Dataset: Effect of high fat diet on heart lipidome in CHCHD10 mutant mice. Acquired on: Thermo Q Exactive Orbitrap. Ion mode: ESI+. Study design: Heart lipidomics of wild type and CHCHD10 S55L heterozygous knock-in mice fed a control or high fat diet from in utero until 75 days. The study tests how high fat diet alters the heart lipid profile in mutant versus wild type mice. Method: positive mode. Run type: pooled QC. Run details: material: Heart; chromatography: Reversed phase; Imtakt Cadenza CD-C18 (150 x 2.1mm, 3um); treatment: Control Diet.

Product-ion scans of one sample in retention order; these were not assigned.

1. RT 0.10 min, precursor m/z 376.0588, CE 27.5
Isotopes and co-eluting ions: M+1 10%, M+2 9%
ions = [(57.0702,38),(98.9840,999),(116.9942,37),(171.1374,32),(174.9919,264),(176.9887,570),(252.9963,221),(254.9932,112),(358.3093,65)]

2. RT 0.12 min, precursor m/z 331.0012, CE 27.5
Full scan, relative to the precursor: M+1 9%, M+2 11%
ions = [(98.9840,999),(116.9946,57),(174.9919,73),(176.9888,145),(284.8832,43)]

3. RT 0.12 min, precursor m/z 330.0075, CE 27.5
ions = [(98.9840,999),(116.9945,51),(174.9917,98),(175.9953,48),(176.9889,59),(208.0967,35),(265.8734,37),(282.8831,30),(283.8852,79)]

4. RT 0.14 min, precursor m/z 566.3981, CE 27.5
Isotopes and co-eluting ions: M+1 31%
ions = [(67.0194,154),(87.0709,129),(193.1009,999),(198.0388,158),(212.1432,759),(223.8586,157),(225.9807,158),(275.9875,164),(336.8004,243),(410.7672,141),(530.3810,173),(566.3984,653)]

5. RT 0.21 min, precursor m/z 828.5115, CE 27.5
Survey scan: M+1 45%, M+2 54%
ions = [(59.3073,546),(63.2302,547),(66.2260,644),(86.6975,595),(91.8119,713),(142.4284,603),(174.1574,657),(220.5641,763),(554.6619,999)]

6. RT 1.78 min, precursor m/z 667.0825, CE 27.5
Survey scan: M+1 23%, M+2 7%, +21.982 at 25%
ions = [(136.0616,999),(348.0697,534)]

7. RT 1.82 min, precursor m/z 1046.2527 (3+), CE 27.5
ions = [(61.6072,547),(67.6676,565),(77.6875,709),(91.8100,816),(171.1109,702),(306.2028,681),(1600.7965,999),(1695.7081,877),(2066.8826,905)]

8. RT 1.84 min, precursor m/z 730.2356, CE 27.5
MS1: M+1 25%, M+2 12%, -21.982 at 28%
ions = [(89.0594,43),(136.0618,235),(201.0693,70),(245.2782,38),(245.9598,35),(298.1768,34),(303.1366,999),(348.0697,187),(730.2372,659)]

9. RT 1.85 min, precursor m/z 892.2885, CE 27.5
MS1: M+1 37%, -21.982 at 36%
ions = [(106.9386,146),(136.0615,999),(220.9802,176),(348.0693,263),(406.7627,170),(428.0369,241),(509.0236,200),(734.8564,197),(788.3597,215)]

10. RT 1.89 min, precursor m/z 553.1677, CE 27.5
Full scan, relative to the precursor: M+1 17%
ions = [(86.0965,45),(104.1069,605),(112.8954,31),(236.9920,385),(296.0655,999)]

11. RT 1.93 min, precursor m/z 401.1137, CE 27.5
ions = [(112.8956,642),(114.8931,60),(122.9243,84),(159.0584,112),(184.0963,74),(185.9595,331),(192.0139,68),(196.8780,65),(201.0688,78),(201.9332,235),(207.0142,72),(211.0573,71),(261.1264,50),(303.1367,999)]

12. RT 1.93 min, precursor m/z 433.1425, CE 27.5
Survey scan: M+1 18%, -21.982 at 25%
ions = [(104.1069,436),(112.8955,259),(170.0324,76),(176.0403,101),(185.9595,140),(198.9740,110),(201.9333,591),(204.1227,128),(207.0139,100),(207.9878,79),(212.8515,76),(221.0181,557),(222.9874,98),(280.0915,999)]
